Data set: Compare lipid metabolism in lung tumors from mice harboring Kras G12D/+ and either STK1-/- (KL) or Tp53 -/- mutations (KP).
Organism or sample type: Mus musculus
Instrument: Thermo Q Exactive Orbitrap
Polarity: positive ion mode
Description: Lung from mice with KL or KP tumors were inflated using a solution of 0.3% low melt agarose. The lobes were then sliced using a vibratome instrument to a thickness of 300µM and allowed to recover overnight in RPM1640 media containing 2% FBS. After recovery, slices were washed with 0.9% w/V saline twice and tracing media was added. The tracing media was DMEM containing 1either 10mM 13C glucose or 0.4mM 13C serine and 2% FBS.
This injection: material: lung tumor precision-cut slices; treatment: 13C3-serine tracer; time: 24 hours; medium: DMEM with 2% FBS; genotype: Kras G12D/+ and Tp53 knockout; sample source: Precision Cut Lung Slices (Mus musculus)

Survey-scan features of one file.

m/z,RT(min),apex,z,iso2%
836.893,16.17,6.7e5,-,-
734.629,16.17,5.9e5,-,-
604.538,16.17,5.2e5,-,-
1701.438,16.17,5.2e5,-,-
1495.036,16.18,2.9e6,1,43
860.768,16.18,2.1e6,-,-
627.534,16.18,1.9e6,1,-
699.595,16.18,1.9e6,1,-
873.693,16.18,1.8e6,1,-
880.787,16.18,1.7e6,-,-
575.576,16.18,1.1e6,-,-
749.547,16.18,7.1e5,1,-
1687.470,16.19,1.9e6,-,-
876.800,16.19,1.1e6,-,-
889.796,16.19,1.0e6,-,-
872.705,16.19,7.4e5,-,-
710.702,16.19,6.4e5,-,-
1034.777,16.19,6.0e5,-,-
892.797,16.20,1.8e6,-,-
1499.992,16.20,1.2e6,-,-
718.574,16.20,7.8e5,1,-
1700.434,16.20,6.4e5,-,-
934.782,16.20,5.5e5,-,-
860.904,16.21,6.6e5,-,-
1502.002,16.21,6.0e5,-,-
1684.462,16.21,5.7e6,-,-
921.830,16.21,8.6e5,-,-
1005.858,16.21,7.7e5,-,-
856.733,16.22,1.9e6,-,-
996.328,16.22,8.2e5,-,-
979.772,16.22,6.4e5,-,-
995.330,16.22,5.6e5,-,-
794.572,16.22,5.6e5,-,-
1686.467,16.23,4.5e6,-,-
862.785,16.23,2.1e6,-,-
929.711,16.23,5.4e5,-,-
836.887,16.24,6.0e5,-,-
838.777,16.25,7.0e5,-,-
830.724,16.26,1.0e6,1,-
911.684,16.26,6.4e5,-,-
994.329,16.26,6.0e5,-,-
871.763,16.27,5.3e6,-,-
552.506,16.27,3.5e6,-,-
871.705,16.27,2.3e6,-,-
1510.415,16.27,1.5e6,-,-
811.757,16.27,1.3e6,-,-
863.788,16.27,1.3e6,-,-
836.736,16.27,6.7e5,-,-
1531.394,16.28,2.5e6,-,-
630.618,16.28,1.4e6,1,-
888.765,16.28,5.7e5,-,-
908.835,16.28,5.5e5,-,-
930.757,16.28,1.1e6,-,-
946.768,16.28,9.5e5,-,-
700.657,16.29,3.0e6,1,16
752.718,16.29,1.7e6,-,-
1509.412,16.29,1.3e6,-,-
874.652,16.29,8.6e5,-,-
642.654,16.29,8.3e5,-,-
904.775,16.29,5.3e5,-,-
1532.396,16.30,2.4e6,1,28
810.754,16.30,2.0e6,-,-
1511.419,16.30,9.7e5,1,-
1357.347,16.30,7.2e5,-,-
737.723,16.31,5.3e5,1,-
934.821,16.33,9.2e5,-,-
881.742,16.34,5.3e5,-,-
636.665,16.35,2.9e6,1,-
881.777,16.35,1.0e6,-,-
1729.521,16.35,8.7e5,-,-
671.503,16.35,8.5e5,-,-
580.602,16.35,7.1e5,1,-
936.800,16.36,2.5e6,1,-
755.666,16.36,9.6e5,-,-
570.524,16.36,7.8e5,1,-
704.691,16.37,3.2e6,1,-
959.825,16.37,2.2e6,1,-
807.726,16.37,1.8e6,-,-
907.831,16.37,1.4e6,-,-
933.730,16.37,1.3e6,1,40
914.853,16.37,9.5e5,-,-
996.782,16.37,8.3e5,-,-
1043.789,16.37,7.7e5,-,-
935.824,16.37,7.0e5,-,-
884.806,16.37,5.8e5,-,-
753.721,16.37,5.5e5,-,-
686.680,16.38,2.1e6,1,18
1735.480,16.38,1.2e6,-,-
1731.528,16.38,8.7e5,1,-
780.743,16.40,1.0e6,-,-
997.725,16.41,4.1e6,1,28
958.821,16.41,3.0e6,-,-
1042.785,16.41,9.4e5,-,-
1427.995,16.41,8.6e5,-,-
1049.835,16.41,5.4e5,-,-
706.698,16.41,5.3e5,-,-
923.709,16.41,2.6e6,-,-
1446.025,16.41,1.2e6,1,-
1730.525,16.41,1.1e6,-,-
1013.698,16.41,1.0e6,1,35
1734.477,16.41,8.6e5,-,-
1736.484,16.41,7.5e5,1,-
1450.979,16.41,5.5e5,1,-
1048.833,16.43,7.6e5,-,-
746.664,16.43,5.2e5,1,-
1449.976,16.44,7.1e5,-,-
961.831,16.44,5.5e5,-,-
684.613,16.45,1.4e6,1,-
1428.997,16.45,8.2e5,-,-
911.788,16.46,2.6e6,-,-
589.516,16.46,1.1e6,1,-
597.487,16.46,7.0e5,-,-
692.633,16.46,6.3e5,-,-
916.707,16.46,5.9e5,-,-
921.761,16.47,2.0e6,-,-
924.712,16.47,1.6e6,1,-
1445.021,16.47,1.3e6,-,-
939.683,16.47,5.9e5,-,-
871.745,16.47,5.3e5,-,-
963.683,16.48,6.5e5,1,-
910.784,16.48,4.1e6,-,-
874.726,16.48,3.2e6,1,-
947.709,16.48,1.9e6,1,-
593.586,16.48,5.2e5,-,-
850.697,16.49,7.3e5,1,-
999.820,16.50,3.8e6,1,11
1022.817,16.51,6.1e5,1,-
906.828,16.52,2.8e6,-,-
998.816,16.53,5.2e6,-,-
846.745,16.53,4.1e6,1,-
941.809,16.53,1.9e6,-,-
1032.895,16.53,1.0e6,-,-
954.838,16.53,9.8e5,-,-
915.855,16.53,7.0e5,1,-
876.733,16.54,6.0e5,-,-
863.749,16.55,7.5e5,-,-
841.765,16.55,6.6e5,-,-
881.760,16.56,1.3e6,1,-
913.764,16.56,8.4e5,-,-
938.808,16.56,6.6e5,-,-
626.522,16.56,6.4e5,-,-
1471.037,16.57,3.1e6,1,50
1455.014,16.57,2.0e6,-,-
912.763,16.57,6.6e5,-,-
808.729,16.57,6.2e5,-,-
1003.772,16.57,5.9e5,-,-
806.723,16.58,3.1e6,-,-
773.662,16.58,1.4e6,1,-
862.750,16.58,6.3e5,-,-
922.765,16.58,5.8e5,-,-
953.835,16.59,1.9e6,-,-
1475.993,16.59,1.3e6,1,58
1784.493,16.59,1.2e6,1,68
625.518,16.59,1.1e6,-,-
901.747,16.59,7.8e5,-,-
1033.898,16.59,7.5e5,-,-
940.807,16.60,2.7e6,-,-
523.471,16.60,7.9e5,-,-
910.812,16.61,2.2e6,1,-
1456.017,16.61,9.4e5,1,-
930.804,16.61,7.9e5,-,-
922.719,16.61,7.1e5,-,-
1780.541,16.62,1.5e6,1,-
861.801,16.62,8.5e5,-,-
970.843,16.62,6.8e5,-,-
563.539,16.62,6.2e5,1,-
938.780,16.62,5.3e5,-,-
928.795,16.63,3.8e6,1,-
1454.010,16.63,2.3e6,-,-
1128.315,16.64,4.0e6,1,104
952.832,16.64,2.7e6,-,-
857.777,16.64,5.3e5,-,-
978.759,16.65,4.3e6,-,-
1779.537,16.65,1.1e6,-,-
537.524,16.65,7.9e5,-,-
980.768,16.65,5.8e5,-,-
529.497,16.66,2.6e6,1,9
547.527,16.66,1.2e6,1,-
813.684,16.67,5.6e6,-,-
732.553,16.67,5.4e6,1,-
760.585,16.67,4.4e6,1,-
758.569,16.67,3.4e6,1,-
706.537,16.67,3.3e6,1,-
815.700,16.67,3.3e6,1,-
703.574,16.67,3.0e6,-,-
782.569,16.67,2.6e6,1,-
786.600,16.67,2.4e6,-,-
718.574,16.67,2.2e6,1,-
810.601,16.67,2.0e6,-,-
724.527,16.67,1.9e6,1,-
788.617,16.67,1.4e6,-,-
632.634,16.67,1.3e6,1,-
650.644,16.67,1.3e6,-,-
762.601,16.67,1.2e6,-,-
768.554,16.67,1.1e6,-,-
806.569,16.67,8.3e5,-,-
546.524,16.69,2.7e6,-,-
1002.811,16.69,8.0e5,-,-
867.810,16.69,7.9e5,1,-
746.680,16.70,3.7e6,1,17
993.731,16.70,1.6e6,1,34
914.811,16.71,6.3e5,-,-
809.490,16.72,1.7e6,1,-
967.819,16.72,7.5e5,-,-
628.623,16.73,1.2e6,1,-
611.597,16.73,8.2e5,-,-
1003.814,16.73,5.4e5,-,-
979.762,16.75,1.6e6,-,-
593.586,16.75,9.2e5,1,-
1761.496,16.76,9.8e5,1,-
696.649,16.76,9.7e5,1,-
864.801,16.76,5.9e5,1,-
973.724,16.77,3.2e6,1,29
900.714,16.77,1.4e6,1,-
784.644,16.77,7.3e5,1,-
863.825,16.77,5.9e5,-,-
680.691,16.78,5.0e6,-,-
989.697,16.78,9.8e5,-,-
1755.538,16.78,8.2e5,-,-
888.764,16.79,6.9e5,-,-
1756.540,16.81,9.3e5,1,32
1760.492,16.82,7.3e5,-,-
661.613,16.82,6.6e5,-,-
915.682,16.82,6.3e5,-,-
863.691,16.82,3.9e6,1,21
681.694,16.82,3.4e6,-,-
682.697,16.82,2.7e6,1,9
813.684,16.82,1.2e6,1,-
710.629,16.82,8.2e5,-,-
907.851,16.83,3.4e6,1,-
956.797,16.83,2.7e6,1,-
957.869,16.83,8.1e5,-,-
724.717,16.83,6.3e5,1,-
909.857,16.84,4.8e6,1,27
856.739,16.84,1.7e6,1,19
959.744,16.84,1.3e6,1,-
885.671,16.84,8.9e5,1,-
1002.847,16.85,1.1e6,-,-
846.757,16.85,8.1e5,1,-
990.701,16.85,7.1e5,-,-
864.765,16.85,5.9e5,-,-
856.796,16.85,5.8e5,-,-
572.539,16.86,9.4e5,1,-
956.866,16.87,1.1e6,-,-
930.790,16.87,9.4e5,1,-
862.823,16.87,8.7e5,-,-
1021.794,16.87,5.8e5,-,-
913.804,16.88,1.6e6,-,-
1018.785,16.89,5.2e6,-,-
906.847,16.89,5.2e6,-,-
1482.032,16.89,6.2e5,-,-
882.779,16.89,2.2e6,-,-
1020.791,16.89,1.6e6,-,-
886.733,16.89,6.4e5,-,-
612.592,16.89,5.2e5,1,-
563.576,16.90,2.4e6,1,-
627.534,16.90,1.1e6,-,-
1003.852,16.90,9.2e5,1,-
932.804,16.90,6.8e5,-,-
505.497,16.90,5.7e5,-,-
1023.739,16.90,5.2e5,1,-
835.715,16.91,5.8e5,1,-
1497.053,16.92,1.8e6,1,44
885.730,16.92,1.1e6,-,-
1502.008,16.92,9.1e5,1,-
1019.788,16.93,4.2e6,-,-
725.693,16.93,1.6e6,1,-
1481.029,16.93,1.1e6,-,-
522.524,16.93,1.0e6,-,-
840.795,16.93,9.3e5,-,-
915.813,16.93,5.9e5,-,-
648.576,16.94,1.5e6,-,-
888.799,16.94,7.0e5,-,-
580.602,16.95,2.0e6,1,14
1480.025,16.96,1.3e6,-,-
1268.206,16.96,8.5e5,-,-
642.617,16.96,2.3e6,1,-
674.680,16.96,1.6e6,1,-
832.765,16.96,1.2e6,-,-
693.694,16.96,1.1e6,1,-
811.666,16.96,5.6e5,-,-
1251.179,16.97,5.2e5,-,-
1267.202,16.98,1.1e6,-,-
1269.209,16.98,7.3e5,-,-
656.618,16.98,6.0e5,-,-
692.691,16.99,2.4e6,-,-
647.573,17.00,3.3e6,-,-
576.506,17.01,1.8e6,1,-
888.797,17.01,8.4e5,-,-
1005.858,17.01,5.8e5,-,-
602.522,17.03,1.9e6,-,-
1736.492,17.03,2.5e6,1,73
883.784,17.03,5.3e5,-,-
905.799,17.04,3.3e6,-,-
918.812,17.04,1.2e6,-,-
914.810,17.04,6.8e5,-,-
924.712,17.05,1.5e6,-,-
952.812,17.05,1.1e6,-,-
760.644,17.05,1.0e6,-,-
573.487,17.05,7.2e5,-,-
978.847,17.06,6.5e5,-,-
937.699,17.06,5.7e5,-,-
1732.541,17.07,4.5e6,-,-
916.807,17.07,2.8e6,1,-
1734.548,17.07,1.4e6,-,-
858.764,17.07,1.1e6,-,-
1782.555,17.07,5.7e5,-,-
923.709,17.08,2.5e6,-,-
722.665,17.08,1.6e6,1,-
906.802,17.08,1.1e6,-,-
575.503,17.09,4.3e6,-,-
577.519,17.10,4.2e6,1,-
889.768,17.10,5.7e5,-,-
890.779,17.10,5.6e5,-,-
857.760,17.10,1.9e6,-,-
919.815,17.10,7.1e5,-,-
882.751,17.11,1.8e6,-,-
759.572,17.11,7.8e5,-,-
887.483,17.11,5.5e5,-,-
862.360,17.11,5.4e5,-,-
1733.544,17.12,2.6e6,-,-
1787.512,17.12,5.7e5,-,-
601.518,17.13,4.3e6,-,-
1731.537,17.13,3.5e6,-,-
834.791,17.13,1.4e6,1,-
946.843,17.13,8.9e5,1,-
838.776,17.14,4.6e6,1,10
737.648,17.14,1.1e6,-,-
549.487,17.14,9.5e5,-,-
889.804,17.14,7.1e5,-,-
914.779,17.15,7.7e5,-,-
832.738,17.16,1.6e6,-,-
736.645,17.16,2.0e6,-,-
648.506,17.16,6.7e5,-,-
842.728,17.16,6.6e5,1,-
1651.475,17.17,5.4e5,-,-
647.503,17.19,1.3e6,-,-
1652.478,17.20,6.6e5,-,-
690.609,17.21,5.5e5,-,-
886.784,17.22,5.6e6,1,-
688.602,17.22,3.6e6,-,-
841.725,17.22,1.1e6,-,-
820.730,17.22,1.0e6,-,-
909.730,17.23,1.8e6,1,24
724.608,17.23,8.8e5,1,-
866.781,17.23,5.7e5,-,-
689.605,17.24,1.9e6,-,-
833.742,17.24,1.1e6,-,-
899.752,17.24,6.8e5,-,-
815.652,17.24,5.8e5,1,-
1451.994,17.24,5.3e5,1,-
799.678,17.25,2.4e6,1,-
1431.014,17.25,7.1e5,1,-
819.726,17.26,4.0e6,-,-
723.604,17.26,1.5e6,-,-
888.794,17.26,1.2e6,-,-
523.472,17.26,1.0e6,-,-
1447.037,17.26,7.3e5,1,39
940.796,17.26,7.0e5,-,-
632.634,17.26,6.2e5,-,-
521.456,17.26,6.1e5,-,-
812.654,17.27,7.2e5,1,-
824.732,17.28,6.8e5,-,-
1430.010,17.28,6.3e5,-,-
874.701,17.29,4.7e6,-,-
979.772,17.29,1.4e6,-,-
598.576,17.29,6.8e5,1,-
1069.349,17.29,6.0e5,-,-
889.667,17.30,2.0e6,1,20
898.748,17.30,1.1e6,-,-
1008.894,17.30,1.8e6,1,-
838.749,17.30,6.0e5,-,-
1024.832,17.31,2.1e6,1,32
1070.347,17.31,5.3e5,1,-
854.759,17.32,2.9e6,1,21
915.740,17.32,1.0e6,1,-
535.508,17.32,7.0e5,1,-
561.524,17.32,5.3e5,-,-
949.725,17.33,5.4e6,1,-
965.698,17.33,1.5e6,-,-
937.804,17.33,1.3e6,-,-
916.708,17.33,8.8e5,1,-
897.764,17.34,1.8e6,-,-
660.613,17.34,8.6e5,-,-
509.492,17.34,6.6e5,1,-
1003.772,17.35,7.9e5,-,-
1010.901,17.35,6.2e5,-,-
900.713,17.36,1.6e6,1,-
977.826,17.37,1.2e6,-,-
806.759,17.38,4.8e6,1,-
951.730,17.38,1.2e6,1,-
915.683,17.38,6.0e5,-,-
966.702,17.39,1.1e6,1,-
980.775,17.39,9.6e5,1,-
962.816,17.39,5.8e5,-,-
930.759,17.40,5.4e6,-,-
899.709,17.40,2.8e6,-,-
722.665,17.40,9.4e5,1,-
986.791,17.40,6.2e5,1,43
976.823,17.41,4.9e6,-,-
